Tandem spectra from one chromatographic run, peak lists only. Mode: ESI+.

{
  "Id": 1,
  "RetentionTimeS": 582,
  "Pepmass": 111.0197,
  "data": [[98.006, 100], [100.008, 97], [106.016, 54], [109.025, 66], [111.023, 77]]
}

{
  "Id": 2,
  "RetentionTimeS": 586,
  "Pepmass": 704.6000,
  "data": [[93.067, 48], [115.128, 70], [219.215, 55], [253.270, 57], [280.888, 52], [281.245, 100], [282.244, 65], [390.959, 53], [520.329, 56], [704.607, 91]]
}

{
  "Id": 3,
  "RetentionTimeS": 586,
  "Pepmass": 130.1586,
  "data": [[115.964, 19], [130.159, 100]]
}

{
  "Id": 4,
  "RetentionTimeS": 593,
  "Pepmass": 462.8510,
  "data": [[90.979, 100], [115.110, 48], [158.966, 72], [193.918, 53], [211.990, 47], [226.952, 86], [261.112, 44], [265.188, 44], [350.827, 54], [392.801, 45]]
}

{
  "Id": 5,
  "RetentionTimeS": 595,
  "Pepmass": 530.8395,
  "data": [[120.985, 20], [128.951, 19], [158.964, 20], [199.202, 29], [226.953, 100], [233.910, 21], [279.976, 22], [318.696, 27], [364.855, 29], [383.355, 19]]
}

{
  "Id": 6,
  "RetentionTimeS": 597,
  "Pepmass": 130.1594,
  "data": [[83.054, 4], [91.027, 6], [104.093, 13], [108.971, 3], [111.019, 45], [115.964, 13], [116.978, 11], [117.978, 13], [130.160, 100]]
}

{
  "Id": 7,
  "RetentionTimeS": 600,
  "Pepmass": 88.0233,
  "data": [[79.018, 67], [80.045, 3], [88.024, 100]]
}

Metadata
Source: Homo sapiens
Instrument: maXis
Clinical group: healthy
Method: C18 positive ESI, maXis Q-TOF
Material: skin swab, Arm
Treatment: personal products resumed
Time: week 9
Data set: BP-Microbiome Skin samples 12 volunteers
